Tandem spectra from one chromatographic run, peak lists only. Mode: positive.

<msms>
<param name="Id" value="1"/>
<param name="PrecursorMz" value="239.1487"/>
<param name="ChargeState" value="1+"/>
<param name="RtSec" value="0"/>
<mzs>81.9653 89.0602 93.9504 107.0704 125.0244 133.0859 151.0966 157.8339 172.1309 177.1119 195.1231 239.1483</mzs>
<intensities>0.014 1.000 0.014 0.019 0.014 0.589 0.031 0.014 0.012 0.059 0.026 0.209</intensities>
</msms>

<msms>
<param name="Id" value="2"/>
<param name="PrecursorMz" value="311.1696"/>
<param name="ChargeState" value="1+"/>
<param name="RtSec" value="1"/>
<mzs>89.0602 133.0860 170.9762 177.1123 188.1465 195.1229 205.1068 239.1487 283.1748 311.1713</mzs>
<intensities>1.000 0.865 0.017 0.267 0.017 0.077 0.038 0.042 0.574 0.064</intensities>
</msms>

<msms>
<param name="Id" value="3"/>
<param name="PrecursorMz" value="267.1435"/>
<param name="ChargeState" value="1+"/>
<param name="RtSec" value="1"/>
<mzs>87.0449 88.9570 89.0602 107.0709 125.9174 133.0860 151.0969 177.1122 195.1231 239.1488 239.1716</mzs>
<intensities>0.014 0.013 1.000 0.015 0.016 0.893 0.088 0.133 0.066 0.518 0.023</intensities>
</msms>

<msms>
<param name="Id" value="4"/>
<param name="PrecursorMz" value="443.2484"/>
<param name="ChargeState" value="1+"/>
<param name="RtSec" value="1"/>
<mzs>87.0446 89.0602 117.0549 133.0860 141.9628 175.8157 177.1120 205.1077 221.1385 234.9107 283.1744 346.2525 371.2281 415.2539 443.2500</mzs>
<intensities>0.029 1.000 0.073 0.951 0.019 0.021 0.367 0.142 0.079 0.020 0.025 0.024 0.048 0.260 0.033</intensities>
</msms>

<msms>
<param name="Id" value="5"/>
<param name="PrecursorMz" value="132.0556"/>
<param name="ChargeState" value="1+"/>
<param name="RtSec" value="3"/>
<mzs>80.0499 86.0972 91.0295 98.9557 105.0451 132.0557</mzs>
<intensities>0.101 0.047 1.000 0.013 0.145 0.239</intensities>
</msms>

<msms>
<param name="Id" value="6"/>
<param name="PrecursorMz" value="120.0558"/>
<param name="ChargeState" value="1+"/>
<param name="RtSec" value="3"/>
<mzs>79.0296 92.0582 93.0452 105.0702 120.0558</mzs>
<intensities>0.355 0.027 0.302 0.016 1.000</intensities>
</msms>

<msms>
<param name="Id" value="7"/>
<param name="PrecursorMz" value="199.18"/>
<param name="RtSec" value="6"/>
<mzs>83.0862 97.1021 100.0762 111.1171 199.1821</mzs>
<intensities>0.084 0.059 0.343 0.578 1.000</intensities>
</msms>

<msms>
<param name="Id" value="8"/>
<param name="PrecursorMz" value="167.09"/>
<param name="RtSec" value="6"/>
<mzs>93.0705 105.0119 107.0861 109.0655 109.1017 125.0823 139.0755 144.1590 149.0234 149.1321 167.0925</mzs>
<intensities>0.018 0.015 0.016 0.019 0.016 1.000 0.022 0.012 0.224 0.017 0.166</intensities>
</msms>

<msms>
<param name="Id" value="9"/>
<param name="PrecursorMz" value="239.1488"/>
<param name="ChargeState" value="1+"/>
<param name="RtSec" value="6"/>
<mzs>89.0602 95.0859 107.0705 133.0860 151.0964 177.1118 195.1228 239.1485</mzs>
<intensities>1.000 0.012 0.041 0.729 0.059 0.085 0.032 0.209</intensities>
</msms>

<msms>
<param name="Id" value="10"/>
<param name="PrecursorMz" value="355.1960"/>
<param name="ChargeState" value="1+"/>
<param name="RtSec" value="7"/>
<mzs>87.0446 89.0602 117.0551 133.0859 157.0364 177.1121 205.1063 221.1385 239.1484 283.1748 327.2009 355.1971</mzs>
<intensities>0.015 1.000 0.014 0.970 0.011 0.297 0.060 0.024 0.072 0.026 0.490 0.051</intensities>
</msms>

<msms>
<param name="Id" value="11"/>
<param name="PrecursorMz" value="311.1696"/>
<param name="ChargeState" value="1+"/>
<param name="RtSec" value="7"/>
<mzs>87.0446 89.0602 107.0706 117.0546 133.0859 156.0275 161.0813 177.1119 195.1228 205.1071 239.1489 283.1747 311.1705</mzs>
<intensities>0.021 1.000 0.014 0.014 0.709 0.013 0.010 0.217 0.058 0.061 0.044 0.481 0.023</intensities>
</msms>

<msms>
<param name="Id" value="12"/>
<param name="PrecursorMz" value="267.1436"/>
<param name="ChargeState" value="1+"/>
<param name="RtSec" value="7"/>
<mzs>86.9932 89.0602 107.0706 117.0543 133.0859 151.0969 168.8201 177.1125 195.1227 205.7924 239.1488 242.1509 261.8012</mzs>
<intensities>0.012 1.000 0.020 0.016 0.864 0.090 0.012 0.115 0.049 0.012 0.501 0.012 0.015</intensities>
</msms>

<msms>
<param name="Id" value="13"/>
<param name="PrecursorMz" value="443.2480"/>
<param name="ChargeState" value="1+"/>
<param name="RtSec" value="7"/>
<mzs>81.8870 87.0446 89.0602 117.0548 133.0859 161.0803 177.1120 205.1069 205.7777 221.1388 249.9099 283.1745 327.2013 371.2241 405.4330 415.2531 423.2106</mzs>
<intensities>0.018 0.028 1.000 0.027 0.828 0.033 0.265 0.116 0.021 0.029 0.019 0.023 0.031 0.028 0.020 0.190 0.020</intensities>
</msms>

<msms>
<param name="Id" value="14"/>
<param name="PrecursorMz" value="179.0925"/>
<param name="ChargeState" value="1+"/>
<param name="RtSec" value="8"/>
<mzs>89.0603 95.0608 110.0716 120.0559 137.0822 161.0821 179.0927</mzs>
<intensities>0.017 0.141 0.017 0.023 1.000 0.030 0.168</intensities>
</msms>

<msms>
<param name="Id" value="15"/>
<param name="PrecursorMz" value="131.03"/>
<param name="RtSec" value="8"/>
<mzs>78.9993 84.9602 86.0968 87.0446 88.0048 88.9530 89.9068 89.9404 90.9481 97.0100 106.0152 107.9507 112.9672 113.9640 115.9643 116.9721 120.9651 125.9612</mzs>
<intensities>0.042 0.032 0.019 0.028 1.000 0.028 0.060 0.209 0.026 0.738 0.050 0.250 0.041 0.020 0.311 0.106 0.147 0.246</intensities>
</msms>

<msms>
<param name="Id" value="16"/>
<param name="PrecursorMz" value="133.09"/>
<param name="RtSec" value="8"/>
<mzs>84.9602 88.0222 89.0025 89.0601 90.0012 91.9039 98.0077 99.0064 101.0115 107.0127 108.0114 110.0167 112.9671 117.9598 118.9600 118.9675 119.9574 122.9643</mzs>
<intensities>0.106 0.023 1.000 0.047 0.492 0.220 0.861 0.367 0.282 0.081 0.021 0.065 0.047 0.311 0.021 0.091 0.107 0.041</intensities>
</msms>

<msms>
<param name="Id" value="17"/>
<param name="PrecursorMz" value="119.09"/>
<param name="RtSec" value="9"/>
<mzs>76.0022 76.9336 77.9339 83.9305 84.9605 85.0074 85.9461 91.0547 94.0126 94.9442 95.9443 97.0158 100.9573 102.9487 103.9565 113.9551 113.9642 119.0913</mzs>
<intensities>0.021 0.134 0.227 0.019 0.036 1.000 0.073 0.116 0.227 0.059 0.101 0.087 0.049 0.014 0.056 0.015 0.041 0.079</intensities>
</msms>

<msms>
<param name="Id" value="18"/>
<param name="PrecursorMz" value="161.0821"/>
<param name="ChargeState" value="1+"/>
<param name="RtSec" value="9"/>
<mzs>78.9313 84.9602 90.9482 96.9415 113.9638 114.9648 116.9638 116.9745 119.9573 131.9745 132.9690 132.9783 134.9741 137.9680 137.9869 139.0519 142.9607 150.9803</mzs>
<intensities>0.193 0.392 0.206 0.115 0.438 0.773 0.130 0.125 1.000 0.259 0.307 0.342 0.068 0.342 0.371 0.044 0.052 0.149</intensities>
</msms>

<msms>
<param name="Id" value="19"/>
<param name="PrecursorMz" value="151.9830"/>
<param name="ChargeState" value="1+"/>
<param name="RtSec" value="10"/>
<mzs>78.9996 84.9602 88.0048 97.0101 100.0146 102.9490 107.9602 113.9641 115.9649 125.9642 129.0200 131.9744 133.9750 138.9796 141.9794 142.9505 146.9735 147.0314</mzs>
<intensities>0.051 0.310 1.000 0.631 0.072 0.165 0.866 0.287 0.229 0.067 0.302 0.091 0.099 0.074 0.049 0.049 0.320 0.048</intensities>
</msms>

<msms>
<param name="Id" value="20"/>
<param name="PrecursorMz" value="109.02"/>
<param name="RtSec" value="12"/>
<mzs>77.0016 81.0704 86.0069 88.0048 88.9529 89.0024 95.0121 97.0101 98.0076</mzs>
<intensities>0.069 0.020 1.000 0.050 0.028 0.028 0.130 0.049 0.024</intensities>
</msms>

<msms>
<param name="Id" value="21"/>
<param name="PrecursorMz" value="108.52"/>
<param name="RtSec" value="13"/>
<mzs>77.0021 79.0550 81.0707 85.0076 85.9457 86.0069 88.0047 88.9529 95.0119 97.0100 99.9940 106.0161</mzs>
<intensities>0.078 0.017 0.036 0.083 0.016 1.000 0.264 0.029 0.170 0.231 0.014 0.016</intensities>
</msms>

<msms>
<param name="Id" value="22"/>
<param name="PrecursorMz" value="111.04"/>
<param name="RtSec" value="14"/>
<mzs>78.9995 79.0184 87.0046 88.0047 97.0099 106.0150</mzs>
<intensities>0.018 0.058 0.090 1.000 0.723 0.062</intensities>
</msms>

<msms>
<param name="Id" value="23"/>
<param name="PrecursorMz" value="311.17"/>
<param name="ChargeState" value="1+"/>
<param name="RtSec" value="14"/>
<mzs>79.0643 89.0602 121.1128 133.0859 149.8537 177.1121 195.1225 205.1072 239.1496 283.1748</mzs>
<intensities>0.025 1.000 0.027 0.860 0.025 0.229 0.062 0.044 0.036 0.635</intensities>
</msms>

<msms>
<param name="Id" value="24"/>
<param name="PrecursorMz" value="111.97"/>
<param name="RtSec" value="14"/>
<mzs>87.0048 88.0050 88.9529 89.0024 97.0100 98.0077 104.0088 106.9631 107.0128 111.9686</mzs>
<intensities>0.012 0.056 0.519 1.000 0.061 0.661 0.012 0.121 0.081 0.214</intensities>
</msms>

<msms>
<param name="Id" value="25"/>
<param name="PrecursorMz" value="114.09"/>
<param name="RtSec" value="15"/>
<mzs>79.0549 90.9481 96.0810 108.9585 114.0916</mzs>
<intensities>0.018 1.000 0.015 0.140 0.402</intensities>
</msms>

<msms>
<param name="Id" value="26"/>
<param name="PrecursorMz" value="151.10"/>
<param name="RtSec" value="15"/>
<mzs>87.9336 89.0602 93.0702 95.0861 100.0246 105.0040 107.0706 107.0861 116.9664 117.9661 123.0807 123.9643 127.9725 128.0197 136.9513 140.9820 141.9515 148.9765</mzs>
<intensities>0.022 1.000 0.029 0.025 0.044 0.024 0.027 0.043 0.045 0.124 0.025 0.105 0.106 0.249 0.025 0.032 0.026 0.043</intensities>
</msms>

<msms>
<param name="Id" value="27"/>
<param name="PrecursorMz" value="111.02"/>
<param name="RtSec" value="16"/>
<mzs>78.9994 79.0185 83.0498 87.0045 88.0047 96.0097 97.0099 106.0151</mzs>
<intensities>0.011 0.071 0.021 0.167 1.000 0.020 0.816 0.056</intensities>
</msms>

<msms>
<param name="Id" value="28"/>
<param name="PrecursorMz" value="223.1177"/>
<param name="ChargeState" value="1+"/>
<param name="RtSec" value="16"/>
<mzs>89.0602 103.1041 107.0702 133.0860 146.8171 149.0235 151.0963 177.1132 195.1227 223.1144</mzs>
<intensities>1.000 0.029 0.027 0.393 0.026 0.041 0.052 0.054 0.396 0.047</intensities>
</msms>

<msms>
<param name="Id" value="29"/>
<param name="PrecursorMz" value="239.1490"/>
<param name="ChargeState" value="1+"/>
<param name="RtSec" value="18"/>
<mzs>87.0448 89.0602 107.0705 133.0860 151.0967 177.1124 195.1225 200.9189 215.9629 233.8936 239.1480</mzs>
<intensities>0.010 1.000 0.040 0.633 0.049 0.065 0.038 0.012 0.011 0.010 0.177</intensities>
</msms>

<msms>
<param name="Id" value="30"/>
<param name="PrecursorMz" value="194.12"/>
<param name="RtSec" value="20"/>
<mzs>82.9338 83.0441 87.0443 89.8848 107.0492 113.9641 118.9546 135.0443 141.9704 142.9784 147.9562 170.9141 170.9730 188.9247 194.1175</mzs>
<intensities>0.011 0.012 0.010 0.011 0.014 0.012 0.015 0.244 0.099 0.120 0.012 0.023 0.412 0.070 1.000</intensities>
</msms>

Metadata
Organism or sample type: Homo sapiens
MS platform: Q Exactive
Study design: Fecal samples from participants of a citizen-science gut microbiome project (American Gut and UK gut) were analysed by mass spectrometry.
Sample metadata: method: Q Exactive; material: feces
Study: AMG SeedGrant
